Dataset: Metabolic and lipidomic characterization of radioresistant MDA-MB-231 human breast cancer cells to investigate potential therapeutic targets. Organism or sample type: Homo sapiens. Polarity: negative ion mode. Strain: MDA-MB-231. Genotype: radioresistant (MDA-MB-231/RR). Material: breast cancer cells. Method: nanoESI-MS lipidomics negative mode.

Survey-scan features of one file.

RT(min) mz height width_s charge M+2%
0.58 1061.1 4.0e3 6 - -
0.58 619.2 3.8e3 8 - -
0.58 1093.7 3.3e3 4 - -
0.58 809.0 5.8e3 12 - -
0.58 630.9 4.7e3 9 - -
0.58 833.4 4.1e3 10 - -
0.58 612.3 7.4e3 2 - -
0.58 615.5 4.4e3 2 - -
0.58 1066.1 4.2e3 4 - -
0.58 830.6 3.2e3 2 - -
0.58 863.6 5.2e3 5 - -
0.58 776.6 4.1e3 5 - -
0.58 805.3 4.1e3 5 - -
0.58 569.3 3.3e3 4 - -
0.58 1014.3 3.1e3 9 1 -
0.58 751.6 3.1e3 13 - -
0.59 632.1 5.3e3 8 - -
0.59 600.2 4.6e3 2 - -
0.59 758.4 4.5e3 9 - -
0.59 589.3 3.9e3 6 - -
0.59 634.9 3.8e3 4 - -
0.59 744.5 3.5e3 5 - -
0.59 693.5 3.4e3 3 1 -
0.59 1060.3 3.4e3 6 - -
0.59 767.5 3.3e3 4 - -
0.59 844.4 3.3e3 7 - -
0.59 1058.3 3.2e3 8 - -
0.59 576.9 3.0e3 3 - -
0.59 886.6 6.9e3 3 - -
0.59 831.5 4.2e3 6 - -
0.59 511.0 3.8e3 13 - -
0.59 1030.8 3.0e3 7 1 -
0.59 1014.4 3.8e3 10 1 -
0.59 1078.0 3.5e3 1 - -
0.59 777.6 3.2e3 7 1 -
0.59 539.1 6.2e3 5 - -
0.59 616.3 5.8e3 1 - -
0.59 806.8 5.6e3 11 - -
0.59 719.7 5.5e3 2 - -
0.59 784.0 4.8e3 7 - -
0.59 597.5 3.7e3 3 - -
0.59 791.4 3.1e3 10 - -
0.59 608.0 7.3e3 7 - -
0.59 606.9 7.2e3 13 - -
0.59 1063.8 4.8e3 8 - -
0.59 1041.7 4.5e3 13 1 -
0.59 641.1 3.5e3 3 - -
0.59 1087.4 3.4e3 15 - -
0.59 1058.1 3.2e3 1 1 -
0.59 865.6 3.1e3 4 - -
0.60 538.8 5.1e3 6 - -
0.60 540.2 3.9e3 5 1 -
0.60 509.1 3.8e3 6 - -
0.60 1044.4 3.8e3 2 - -
0.60 591.2 3.7e3 9 - -
0.60 581.2 3.7e3 12 - -
0.60 810.5 3.7e3 3 - -
0.60 746.7 3.6e3 1 - -
0.60 1061.9 3.4e3 3 - -
0.60 774.7 3.1e3 2 - -
0.60 638.0 3.1e3 1 - -
0.60 863.6 5.7e3 12 - -
0.60 510.3 3.2e3 11 - -
0.60 1059.7 3.2e3 3 - -
0.60 1056.5 3.1e3 3 1 -
0.60 536.4 5.7e3 1 - -
0.60 775.6 4.2e3 8 - -
0.60 819.4 3.9e3 4 1 -
0.60 837.5 3.7e3 7 - -
0.60 1068.0 3.4e3 2 - -
0.60 561.1 7.1e3 9 - -
0.60 550.1 5.5e3 8 - -
0.60 792.4 3.8e3 6 - -
0.60 861.6 3.3e3 10 - -
0.61 758.1 5.6e3 16 - -
0.61 588.1 4.4e3 4 - -
0.61 558.1 4.2e3 1 - -
0.61 642.4 3.2e3 4 - -
0.61 606.9 7.3e3 5 - -
0.61 818.6 6.1e3 3 - -
0.61 759.2 5.8e3 9 - -
0.61 1066.5 4.8e3 4 - -
0.61 766.5 4.4e3 9 - -
0.61 549.9 3.8e3 2 - -
0.61 785.0 6.3e3 3 - -
0.61 567.6 4.8e3 4 - -
0.61 640.0 4.2e3 7 - -
0.61 744.6 3.6e3 4 - -
0.61 802.4 3.1e3 3 - -
0.61 509.1 4.8e3 5 - -
0.61 835.9 3.9e3 1 - -
0.61 589.7 3.9e3 4 - -
0.61 720.6 3.4e3 7 - -
0.61 887.7 6.2e3 3 1 -
0.61 552.2 4.5e3 9 - -
0.61 598.3 4.1e3 9 - -
0.61 1068.3 3.9e3 4 - -
0.62 597.3 4.9e3 10 - -
0.62 864.6 3.5e3 5 - -
0.62 721.6 3.2e3 3 - -
0.62 1040.4 3.1e3 2 - -
0.62 608.3 7.5e3 12 - -
0.62 582.7 7.1e3 9 - -
0.62 600.0 6.1e3 9 - -
0.62 581.9 4.5e3 4 - -
0.62 618.1 4.1e3 6 - -
0.62 816.5 3.7e3 5 - -
0.62 1030.2 3.2e3 2 - -
0.62 639.1 3.1e3 6 - -
0.62 558.8 6.1e3 3 - -
0.62 559.8 4.9e3 4 - -
0.62 579.3 5.0e3 2 - -
0.62 722.7 4.0e3 3 - -
0.62 606.0 3.9e3 5 - -
0.62 832.9 3.4e3 6 - -
0.62 865.5 3.2e3 3 - -
0.62 635.4 3.2e3 2 - -
0.62 789.4 7.3e3 10 - -
0.62 766.5 4.4e3 8 1 -
0.62 818.0 4.0e3 2 - -
0.62 750.5 3.8e3 2 - -
0.63 556.9 6.1e3 7 - -
0.63 776.5 4.1e3 9 - -
0.63 806.0 4.1e3 8 - -
0.63 642.0 3.8e3 8 - -
0.63 597.8 3.7e3 5 - -
0.63 1068.7 3.5e3 12 - -
0.63 1030.9 3.4e3 4 - -
0.63 883.5 3.3e3 9 - -
0.63 1044.9 3.2e3 1 - -
0.63 816.5 3.1e3 2 - -
0.63 576.1 5.4e3 10 - -
0.63 560.5 3.8e3 1 - -
0.63 540.3 3.8e3 2 - -
0.63 861.5 3.5e3 10 - -
0.63 561.4 7.5e3 3 - -
0.63 616.5 6.1e3 1 - -
0.63 582.0 5.6e3 1 - -
0.63 750.6 3.9e3 3 - -
0.63 570.3 3.1e3 4 - -
0.63 604.5 3.1e3 12 - -
0.63 1038.5 3.0e3 6 - -
0.63 611.9 7.0e3 10 - -
0.63 613.1 6.2e3 15 - -
0.63 534.0 4.1e3 8 - -
0.63 864.6 3.8e3 5 - -
0.63 778.4 3.2e3 4 - -
0.63 549.2 3.0e3 5 - -
0.64 818.4 6.6e3 8 - -
0.64 614.0 6.4e3 9 - -
0.64 578.6 5.3e3 3 - -
0.64 836.4 4.0e3 5 - -
0.64 557.6 3.2e3 4 - -
0.64 569.1 3.1e3 7 - -
0.64 622.1 3.1e3 5 - -
0.64 612.6 7.5e3 13 - -
0.64 886.6 6.4e3 2 - -
0.64 761.1 6.2e3 7 - -
0.64 762.4 5.1e3 10 1 -
0.64 600.2 4.2e3 3 - -
0.64 749.6 4.2e3 10 - -
0.64 746.5 3.7e3 7 - -
0.64 844.4 3.5e3 6 - -
0.64 643.9 3.3e3 2 - -
0.64 721.6 3.3e3 4 - -
0.64 810.9 3.2e3 6 - -
0.64 639.1 3.2e3 7 - -
0.64 775.6 4.6e3 6 - -
0.64 624.1 3.7e3 16 1 -
0.64 630.5 4.3e3 30 - -
0.64 577.0 4.0e3 9 - -
0.64 624.0 3.9e3 6 - -
0.64 556.6 3.7e3 5 - -
0.64 1036.4 3.4e3 4 - -
0.64 1043.1 3.2e3 5 - -
0.64 580.3 5.9e3 8 - -
0.64 618.0 4.9e3 2 - -
0.64 832.4 3.5e3 9 - -
0.65 748.6 6.2e3 6 - -
0.65 558.5 5.6e3 5 - -
0.65 809.6 5.3e3 10 - -
0.65 790.4 5.1e3 8 - -
0.65 819.5 4.7e3 3 1 -
0.65 833.7 4.4e3 13 - -
0.65 1067.7 4.1e3 12 - -
0.65 591.6 4.0e3 2 - -
0.65 716.5 3.3e3 5 - -
0.65 539.1 5.7e3 7 - -
0.65 719.5 4.5e3 5 - -
0.65 625.9 3.5e3 3 - -
0.65 1039.3 3.4e3 4 - -
0.65 1088.2 3.2e3 13 - -
0.65 746.4 3.2e3 6 - -
0.65 613.5 5.1e3 2 - -
0.65 558.0 4.2e3 8 - -
0.65 508.7 3.9e3 2 - -
0.65 1040.0 3.3e3 3 - -
0.65 764.5 3.2e3 2 - -
0.65 761.4 6.5e3 5 - -
0.65 583.9 5.8e3 1 - -
0.65 806.2 5.4e3 10 - -
0.65 599.7 5.0e3 6 - -
0.65 614.8 3.9e3 5 - -
0.65 629.9 3.8e3 5 - -
0.65 1061.0 3.7e3 13 - -
0.65 636.1 3.5e3 4 - -
0.65 1014.6 3.3e3 6 - -
0.65 861.8 3.1e3 3 - -
0.65 1038.4 3.1e3 7 1 -
0.65 761.6 6.0e3 2 - -
0.65 613.9 6.0e3 10 - -
0.65 834.6 5.0e3 7 - -
0.65 558.4 4.9e3 1 - -
0.65 835.6 4.8e3 8 - -
0.65 599.1 3.9e3 13 - -
0.65 1040.4 3.9e3 10 - -
0.65 758.7 3.6e3 9 - -
0.65 845.5 3.6e3 6 - -
0.65 648.1 3.2e3 8 - -
0.66 784.1 5.1e3 12 - -
0.66 598.1 4.9e3 17 - -
0.66 757.8 4.3e3 6 - -
0.66 560.7 4.3e3 1 - -
0.66 632.7 4.3e3 1 - -
0.66 540.1 4.0e3 10 - -
0.66 774.5 3.7e3 5 - -
0.66 888.6 3.6e3 7 - -
0.66 783.3 3.4e3 9 - -
0.66 745.6 3.3e3 9 - -
0.66 758.2 6.0e3 6 - -
0.66 750.5 4.2e3 5 - -
0.66 835.3 3.5e3 2 - -
0.66 1042.6 3.3e3 7 1 -
0.66 1030.1 3.2e3 4 - -
0.66 656.1 3.1e3 6 - -
0.66 789.8 5.7e3 2 - -
0.66 576.1 5.3e3 8 - -
0.66 775.6 4.8e3 4 - -
0.66 762.7 3.8e3 3 - -
0.66 1062.3 3.6e3 13 - -
0.66 1057.4 3.4e3 6 - -
0.66 1043.5 3.3e3 2 - -
0.66 583.6 6.7e3 3 - -
0.66 568.1 6.6e3 7 - -
0.66 818.3 6.0e3 2 - -
0.66 607.7 5.1e3 6 - -
0.66 552.1 4.2e3 7 - -
0.66 534.1 3.9e3 10 - -
0.66 634.5 3.5e3 7 - -
0.67 611.9 6.8e3 8 - -
0.67 748.6 6.5e3 7 - -
0.67 1065.3 3.9e3 4 - -
0.67 1060.3 3.7e3 8 - -
0.67 616.2 7.1e3 2 - -
0.67 617.1 4.6e3 8 - -
0.67 551.1 4.6e3 17 - -
0.67 805.2 3.5e3 6 - -
0.67 818.4 6.3e3 5 - -
0.67 1066.9 4.9e3 12 1 -
0.67 575.8 4.5e3 4 - -
0.67 641.7 3.9e3 17 - -
0.67 1039.6 3.2e3 5 - -
0.67 640.1 4.2e3 5 - -
0.67 721.6 3.8e3 1 - -
0.67 1086.5 3.4e3 9 1 -
0.67 792.4 3.4e3 4 1 -
0.67 597.8 5.5e3 19 - -
0.67 790.4 4.8e3 4 - -
0.67 552.3 4.2e3 4 - -
0.67 618.2 4.2e3 5 - -
0.67 509.1 4.0e3 4 - -
0.67 540.1 3.8e3 4 - -
0.67 1063.0 3.8e3 8 - -
0.67 1040.4 3.7e3 10 - -
0.68 561.2 6.9e3 8 - -
0.68 836.5 4.3e3 4 1 -
0.68 774.5 3.9e3 4 - -
0.68 557.3 3.7e3 2 - -
0.68 785.1 7.4e3 5 - -
0.68 626.2 4.0e3 10 - -
0.68 721.4 3.8e3 2 - -
0.68 599.3 3.3e3 2 - -
0.68 569.1 3.2e3 8 - -
0.68 626.3 4.4e3 5 - -
0.68 750.7 4.2e3 2 - -
0.68 783.5 4.0e3 5 - -
0.68 631.3 3.9e3 2 - -
0.68 816.3 3.6e3 6 - -
0.68 757.6 3.5e3 6 - -
0.68 812.3 3.1e3 3 - -
0.68 539.3 7.2e3 5 - -
0.68 608.5 6.9e3 2 - -
0.68 831.5 4.2e3 3 - -
0.68 589.1 3.9e3 8 - -
0.68 846.4 3.8e3 5 - -
0.68 597.7 3.8e3 3 - -
0.68 810.5 3.7e3 4 1 -
0.68 764.5 3.2e3 3 - -
0.69 785.2 7.2e3 4 - -
0.69 1030.4 3.9e3 8 - -
0.69 831.2 3.7e3 6 - -
0.69 591.0 3.4e3 3 - -
0.69 816.5 3.1e3 2 1 -
0.69 745.6 3.1e3 9 - -
0.69 883.7 3.0e3 1 - -
0.69 583.8 7.5e3 2 - -
0.69 560.1 5.0e3 10 - -
0.69 722.5 4.1e3 4 - -
0.69 601.1 3.5e3 12 - -
0.69 616.8 4.5e3 9 - -
0.69 510.9 4.3e3 4 - -
0.69 605.9 3.2e3 1 - -
0.69 536.4 7.5e3 5 - -
0.69 592.1 6.9e3 9 - -
0.69 577.5 3.9e3 3 - -
0.69 634.1 3.6e3 9 - -
0.69 1087.5 3.2e3 14 - -
0.70 612.2 7.3e3 3 - -
0.70 577.7 5.6e3 2 - -
0.70 536.0 7.1e3 6 - -
0.70 595.0 5.5e3 2 - -
0.70 719.6 5.4e3 7 - -
0.70 784.1 4.7e3 4 - -
0.70 580.1 6.8e3 7 - -
0.70 614.1 6.8e3 4 - -
0.70 559.4 5.2e3 2 - -
0.70 640.1 5.1e3 4 1 -
0.70 557.0 4.6e3 11 - -
0.70 819.4 4.6e3 5 - -
0.70 844.4 3.8e3 6 - -
0.70 1066.4 5.4e3 3 - -
0.70 834.7 4.4e3 1 - -
0.70 835.8 4.2e3 1 - -
0.70 818.0 3.9e3 1 - -
0.70 805.6 5.0e3 8 - -
0.70 600.0 5.0e3 5 - -
0.70 550.0 4.8e3 9 - -
0.70 806.9 4.5e3 1 - -
0.70 1038.6 3.4e3 10 - -
0.71 721.6 4.6e3 6 - -
0.71 556.7 4.1e3 5 - -
0.71 1014.3 3.9e3 3 - -
0.71 640.8 3.3e3 3 - -
0.71 1088.7 3.6e3 1 - -
0.71 579.7 3.5e3 4 - -
0.71 811.6 3.4e3 3 - -
0.71 886.6 7.2e3 3 - -
0.71 592.2 6.8e3 7 - -
0.71 833.8 4.3e3 12 - -
0.71 1062.0 3.4e3 8 - -
0.71 1086.5 3.4e3 10 1 -
0.71 638.0 3.3e3 6 - -
0.71 1066.8 3.1e3 2 - -
0.71 809.0 6.2e3 3 - -
0.71 596.7 5.4e3 2 - -
0.71 835.6 5.0e3 7 - -
0.71 509.0 4.9e3 9 - -
0.71 1089.4 3.7e3 3 - -
0.71 556.4 3.3e3 6 - -
0.71 864.6 3.1e3 10 - -
0.71 535.7 6.8e3 6 - -
0.71 588.0 5.4e3 9 - -
0.72 630.1 4.9e3 12 - -
0.72 591.2 4.7e3 12 - -
0.72 1068.1 4.3e3 3 - -
0.72 1041.1 3.3e3 3 - -
0.72 595.9 7.1e3 3 - -
0.72 558.6 6.3e3 3 - -
0.72 606.6 5.6e3 5 - -
0.72 819.5 4.4e3 6 - -
0.72 1029.6 3.1e3 4 - -
0.72 552.2 4.8e3 8 - -
0.72 595.0 4.8e3 1 - -
0.72 628.1 3.6e3 15 - -
0.72 1058.9 3.4e3 5 - -
0.72 771.5 3.1e3 2 - -
0.72 567.3 4.9e3 1 - -
0.72 784.7 4.8e3 4 - -
0.72 834.3 4.3e3 10 - -
0.72 883.6 3.3e3 8 - -
0.72 629.8 3.3e3 2 - -
0.72 590.1 7.0e3 9 - -
0.72 790.3 6.1e3 5 - -
0.72 538.9 6.1e3 5 - -
0.72 587.8 5.3e3 10 - -
0.72 634.3 4.5e3 3 - -
0.72 549.5 3.5e3 5 - -
0.72 1038.8 3.2e3 3 - -
0.73 613.4 4.4e3 3 - -
0.73 1067.2 3.9e3 4 - -
0.73 1030.5 3.2e3 15 - -
0.73 654.8 3.2e3 7 - -
0.73 622.3 3.1e3 3 - -
0.73 511.1 5.1e3 6 - -
0.73 614.9 3.2e3 2 - -
0.73 1012.3 3.2e3 3 1 -
0.73 582.0 5.6e3 3 - -
0.73 1040.6 4.2e3 2 1 -
0.73 631.2 3.8e3 5 - -
0.73 635.9 3.1e3 8 - -
